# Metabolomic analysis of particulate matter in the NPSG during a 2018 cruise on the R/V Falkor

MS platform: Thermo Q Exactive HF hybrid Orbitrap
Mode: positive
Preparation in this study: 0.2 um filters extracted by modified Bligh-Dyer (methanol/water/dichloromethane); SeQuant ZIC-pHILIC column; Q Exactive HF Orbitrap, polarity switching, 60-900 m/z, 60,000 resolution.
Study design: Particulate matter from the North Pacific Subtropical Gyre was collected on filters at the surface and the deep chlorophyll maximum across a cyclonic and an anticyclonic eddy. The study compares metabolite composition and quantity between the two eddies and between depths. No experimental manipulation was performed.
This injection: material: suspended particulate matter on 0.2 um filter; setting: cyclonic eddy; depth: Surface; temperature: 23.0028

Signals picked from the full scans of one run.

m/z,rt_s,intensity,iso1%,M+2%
366.051,448,8.7e4,-,-
76.103,448,7.8e4,-,-
108.081,448,5.9e4,-,-
192.123,448,4.6e4,-,-
385.184,448,4.6e4,-,-
274.129,448,4.3e4,-,-
142.052,449,6.6e4,-,-
422.239,449,5.9e4,-,-
232.191,449,5.7e4,-,-
289.165,449,4.6e4,-,-
70.066,450,3.0e5,-,-
373.095,452,1.1e5,-,-
114.987,452,4.0e4,-,-
227.980,453,2.9e5,-,-
184.956,453,1.2e5,-,-
145.086,453,4.4e4,-,-
237.112,454,5.4e4,-,-
448.254,454,4.2e4,-,-
186.954,455,1.3e5,-,-
165.924,455,8.7e4,-,-
164.101,455,7.6e4,-,-
239.089,455,7.5e4,-,-
149.117,455,6.1e4,-,-
244.191,455,5.2e4,-,-
216.086,455,4.1e4,-,-
294.952,455,3.9e4,-,-
154.072,455,1.0e5,-,-
147.081,455,4.8e4,-,-
283.907,455,4.5e4,-,-
357.153,455,4.4e4,-,-
262.129,455,3.9e4,-,-
204.965,456,4.6e4,-,-
271.190,456,4.5e4,-,-
153.066,456,4.5e4,-,-
300.181,456,4.2e4,-,-
105.044,457,4.7e4,-,-
198.089,458,7.8e4,-,-
143.049,458,7.4e4,-,-
369.189,458,5.4e4,-,-
235.132,458,4.9e4,-,-
101.108,458,4.5e4,-,-
105.074,458,4.0e4,-,-
167.154,458,3.9e4,-,-
225.983,459,2.6e5,-,-
234.134,459,2.3e5,-,-
225.079,459,9.6e4,-,-
247.101,459,5.8e4,-,-
273.170,459,5.0e4,-,-
174.076,459,4.5e4,-,-
145.986,459,4.5e4,-,-
221.154,459,3.7e4,-,-
187.108,460,5.8e4,-,-
124.044,461,1.2e5,-,-
145.105,464,1.8e5,-,-
177.058,464,1.2e5,-,-
303.155,464,7.1e4,-,-
157.097,464,6.5e4,-,-
103.087,464,5.0e4,-,-
179.074,464,4.5e4,-,-
288.144,464,4.1e4,-,-
152.074,465,7.8e4,-,-
385.184,465,5.4e4,-,-
299.185,465,4.5e4,-,-
172.181,465,4.4e4,-,-
106.087,466,2.7e5,-,-
146.081,467,2.5e5,-,-
159.117,467,5.0e4,-,-
434.239,467,4.3e4,-,-
200.128,467,3.6e4,-,-
123.117,467,1.8e5,-,-
82.014,467,1.6e5,-,-
330.191,467,4.3e4,-,-
281.175,467,4.0e4,-,-
161.063,468,2.5e5,-,-
308.207,468,5.1e4,-,-
122.105,468,4.8e4,-,-
408.260,468,4.2e4,-,-
166.065,469,1.8e5,-,-
220.118,469,8.4e4,-,-
182.094,469,5.8e4,-,-
259.154,469,4.6e4,-,-
165.071,469,4.6e4,-,-
190.144,469,4.6e4,-,-
105.045,469,4.5e4,-,-
154.050,469,4.4e4,-,-
310.186,469,4.3e4,-,-
198.113,469,3.8e4,-,-
134.081,470,1.4e5,-,-
172.097,470,1.1e5,-,-
172.133,470,7.6e4,-,-
144.085,470,7.0e4,-,-
88.040,470,6.4e4,-,-
133.101,470,6.2e4,-,-
243.159,470,5.2e4,-,-
193.086,470,4.9e4,-,-
404.228,470,4.5e4,-,-
313.143,470,4.5e4,-,-
117.103,470,4.2e4,-,-
142.123,470,4.0e4,-,-
100.025,471,1.2e5,-,-
166.046,471,1.1e5,-,-
176.092,471,8.8e4,-,-
134.106,471,7.5e4,-,-
71.050,471,4.8e4,-,-
85.029,472,4.7e4,-,-
173.117,474,5.0e4,-,-
289.165,474,4.5e4,-,-
336.165,474,4.1e4,-,-
223.977,475,2.4e5,-,-
136.076,475,8.4e4,-,-
336.326,475,7.7e4,-,-
251.985,475,6.8e4,-,-
434.239,475,4.3e4,-,-
274.129,475,4.2e4,-,-
111.067,475,3.7e4,-,-
272.134,475,3.6e4,-,-
339.345,476,2.5e5,-,-
292.014,476,2.0e5,-,-
112.040,476,7.5e4,-,-
182.045,476,7.2e4,-,-
228.131,476,6.0e4,-,-
247.167,476,5.4e4,-,-
448.254,476,4.7e4,-,-
273.170,476,4.7e4,-,-
165.071,476,4.2e4,-,-
180.045,476,4.1e4,-,-
220.154,476,3.9e4,-,-
277.090,477,2.1e5,-,-
418.243,477,6.7e4,-,-
241.003,477,6.1e4,-,-
378.249,477,5.2e4,-,-
271.190,477,4.8e4,-,-
118.123,477,4.2e4,-,-
132.066,478,3.7e4,-,-
256.264,479,4.6e4,-,-
178.123,480,9.5e4,-,-
126.091,480,4.5e4,-,-
229.155,480,4.5e4,-,-
71.050,480,3.5e4,-,-
151.042,481,1.3e5,-,-
338.181,481,5.0e4,-,-
73.077,481,4.8e4,-,-
103.087,481,4.4e4,-,-
137.132,481,3.6e4,-,-
148.043,482,1.1e5,-,-
161.100,482,7.6e4,-,-
127.050,482,5.1e4,-,-
168.052,483,6.2e4,-,-
151.062,483,5.9e4,-,-
119.069,483,5.6e4,-,-
284.149,483,4.2e4,-,-
200.128,483,3.6e4,-,-
259.154,483,3.6e4,-,-
102.128,484,5.6e4,-,-
281.175,484,3.6e4,-,-
223.096,485,5.8e4,-,-
198.040,486,1.0e5,-,-
94.547,487,5.6e4,-,-
200.092,487,5.3e4,-,-
149.060,487,5.0e4,-,-
315.143,487,5.0e4,-,-
206.103,487,4.4e4,-,-
88.022,488,5.0e4,-,-
450.270,488,4.6e4,-,-
198.112,488,4.0e4,-,-
135.130,489,1.1e5,-,-
134.965,489,7.1e4,-,-
295.191,489,5.9e4,-,-
222.149,489,5.3e4,-,-
114.559,489,4.8e4,-,-
73.029,490,1.1e5,-,-
182.081,491,1.8e5,-,-
114.055,491,9.3e4,-,-
134.932,491,7.9e4,-,-
313.983,491,7.7e4,-,-
264.180,491,5.1e4,-,-
135.163,491,8.1e4,-,-
108.081,491,5.4e4,-,-
336.326,491,5.1e4,-,-
174.113,492,1.8e5,-,-
135.454,492,1.6e5,-,-
120.024,492,1.0e5,-,-
61.011,492,9.6e4,-,-
82.538,492,6.9e4,-,-
239.957,492,6.0e4,-,-
243.159,492,5.3e4,-,-
174.076,492,5.1e4,-,-
220.154,492,4.8e4,-,-
172.181,492,4.3e4,-,-
71.050,492,4.2e4,-,-
134.643,493,1.8e5,-,-
157.170,493,1.4e5,-,-
62.019,493,1.2e5,-,-
759.975,493,6.2e4,-,-
274.274,493,5.6e4,-,-
227.303,493,4.0e4,-,-
271.129,494,2.6e5,-,-
160.133,494,2.0e5,-,-
761.011,494,1.8e5,-,-
119.069,494,5.2e4,-,-
225.123,494,4.6e4,-,-
336.165,494,4.4e4,-,-
404.228,494,4.1e4,-,-
281.138,494,4.0e4,-,-
147.121,495,2.7e5,-,-
190.108,495,2.4e5,-,-
763.008,495,1.1e5,-,-
237.112,495,5.7e4,-,-
761.971,495,5.6e4,-,-
188.092,495,5.4e4,-,-
157.939,495,5.3e4,-,-
115.123,495,4.6e4,-,-
280.176,495,3.8e4,-,-
182.060,496,2.0e5,-,-
110.069,496,3.8e4,-,-
759.014,497,3.0e5,-,-
223.063,497,2.7e5,-,-
140.079,497,4.4e4,-,-
213.099,498,2.6e5,-,-
181.069,498,1.7e5,-,-
194.085,498,1.5e5,-,-
191.074,498,1.5e5,-,-
198.149,498,5.9e4,-,-
203.092,498,4.9e4,-,-
222.991,498,4.7e4,-,-
385.994,498,4.6e4,-,-
268.155,498,4.2e4,-,-
136.022,498,4.2e4,-,-
755.020,499,2.3e5,-,-
763.969,499,5.6e4,-,-
167.154,499,4.7e4,-,-
286.165,499,4.6e4,-,-
207.138,499,4.3e4,-,-
101.079,499,3.8e4,-,-
180.077,500,2.9e5,-,-
239.957,500,5.6e4,-,-
93.041,500,5.4e4,-,-
753.023,501,1.1e5,-,-
173.081,501,4.4e4,-,-
237.153,502,1.5e5,-,-
100.040,502,7.1e4,-,-
251.128,502,5.0e4,-,-
228.159,503,4.8e4,-,-
297.170,503,4.7e4,-,-
149.060,503,4.6e4,-,-
259.118,503,4.3e4,-,-
122.072,504,5.3e4,-,-
374.217,504,5.3e4,-,-
228.131,504,3.9e4,-,-
157.122,504,3.7e4,-,-
227.299,504,3.6e4,-,-
142.007,505,4.3e4,-,-
227.091,505,3.9e4,-,-
127.112,505,3.9e4,-,-
712.031,505,3.8e4,-,-
141.000,505,3.2e4,-,-
735.042,506,4.9e4,-,-
242.223,507,8.7e4,-,-
383.997,508,8.8e4,-,-
303.155,508,6.9e4,-,-
159.936,508,3.5e4,-,-
148.097,511,3.9e4,-,-
715.545,511,3.7e4,-,-
151.042,512,1.8e5,-,-
73.077,512,1.4e5,-,-
222.116,512,6.5e4,-,-
127.050,512,4.9e4,-,-
173.081,512,4.7e4,-,-
84.056,512,4.7e4,-,-
222.991,512,3.6e4,-,-
261.133,512,3.6e4,-,-
272.134,513,1.1e5,-,-
166.098,513,5.3e4,-,-
113.096,513,4.4e4,-,-
226.180,513,4.1e4,-,-
557.053,513,4.1e4,-,-
382.000,514,8.6e4,-,-
325.201,514,4.8e4,-,-
147.117,514,4.0e4,-,-
207.138,514,3.9e4,-,-
202.108,515,3.7e4,-,-
88.113,515,2.0e5,-,-
247.101,515,6.2e4,-,-
249.185,515,3.5e4,-,-
143.154,516,5.9e4,-,-
575.034,516,4.9e4,-,-
231.123,516,4.6e4,-,-
228.160,516,4.2e4,-,-
332.170,516,4.1e4,-,-
712.031,517,3.9e4,-,-
247.167,518,4.9e4,-,-
152.082,518,4.0e4,-,-
183.086,519,5.2e4,-,-
398.006,519,5.2e4,-,-
316.176,519,3.9e4,-,-
229.107,519,3.8e4,-,-
103.087,520,2.5e5,-,-
343.006,520,2.3e5,-,-
85.077,520,2.0e5,-,-
138.055,520,1.6e5,-,-
126.103,520,1.3e5,-,-
347.000,520,9.8e4,-,-
113.071,520,9.2e4,-,-
117.103,520,8.0e4,-,-
140.082,520,7.8e4,-,-
290.002,520,6.3e4,-,-
226.144,520,4.6e4,-,-
187.108,521,6.6e4,-,-
265.178,521,4.2e4,-,-
574.035,521,4.1e4,-,-
451.009,521,3.8e4,-,-
352.197,521,3.5e4,-,-
241.155,523,3.8e4,-,-
576.032,523,3.0e4,-,-
251.128,524,4.5e4,-,-
119.069,524,4.2e4,-,-
143.049,524,4.2e4,-,-
285.133,524,3.0e4,-,-
165.058,525,8.1e4,-,-
195.077,525,6.9e4,-,-
153.984,525,4.2e4,-,-
313.164,525,3.6e4,-,-
240.123,525,3.6e4,-,-
291.999,526,3.7e4,-,-
101.108,527,2.8e5,-,-
113.096,527,3.6e4,-,-
225.123,527,3.5e4,-,-
314.544,528,3.7e4,-,-
159.077,528,2.1e5,-,-
189.123,528,4.5e4,-,-
153.127,528,3.4e4,-,-
134.081,529,2.5e5,-,-
87.045,529,1.6e5,-,-
183.996,529,9.3e4,-,-
266.160,529,8.2e4,-,-
108.081,529,4.6e4,-,-
736.040,529,4.4e4,-,-
253.180,529,3.4e4,-,-
556.534,531,5.3e4,-,-
249.185,531,4.8e4,-,-
101.079,531,3.5e4,-,-
150.066,532,5.4e4,-,-
148.097,532,5.3e4,-,-
167.154,532,4.3e4,-,-
196.097,532,3.5e4,-,-
163.112,533,4.3e4,-,-
129.139,533,3.9e4,-,-
199.181,534,4.3e4,-,-
553.538,534,4.2e4,-,-
336.165,534,4.1e4,-,-
157.939,534,3.6e4,-,-
147.100,535,1.6e5,-,-
715.542,535,4.4e4,-,-
194.070,535,3.9e4,-,-
289.139,536,2.4e5,-,-
268.154,536,3.0e4,-,-
130.050,537,3.6e4,-,-
292.139,537,3.2e4,-,-
714.028,538,1.6e5,-,-
90.056,538,1.5e5,-,-
223.063,538,8.6e4,-,-
174.087,538,7.3e4,-,-
548.066,538,4.9e4,-,-
396.009,538,4.4e4,-,-
506.010,540,4.7e4,-,-
166.136,540,4.3e4,-,-
234.041,540,6.4e4,-,-
237.148,540,4.0e4,-,-
189.123,541,5.7e4,-,-
75.094,543,5.0e4,-,-
659.062,543,3.4e4,-,-
126.066,543,3.3e4,-,-
302.196,544,4.0e4,-,-
399.042,544,3.2e4,-,-
397.045,545,1.4e5,-,-
390.054,545,6.2e4,-,-
666.055,545,5.5e4,-,-
554.537,545,4.3e4,-,-
160.108,545,4.2e4,-,-
291.038,545,3.5e4,-,-
99.980,545,3.4e4,-,-
192.123,546,2.5e5,-,-
329.134,546,1.8e5,-,-
451.009,546,3.8e4,-,-
227.303,546,3.6e4,-,-
163.075,546,3.3e4,-,-
191.074,547,1.9e5,-,-
445.554,547,4.0e4,-,-
309.552,547,3.4e4,-,-
175.108,548,8.5e4,-,-
115.123,549,1.4e5,-,-
343.042,549,5.2e4,-,-
167.074,549,5.0e4,-,-
141.001,549,3.5e4,-,-
116.119,550,3.0e5,-,-
105.091,550,4.9e4,-,-
180.038,550,3.2e4,-,-
549.065,551,1.9e5,-,-
720.056,551,1.4e5,-,-
94.546,551,1.1e5,-,-
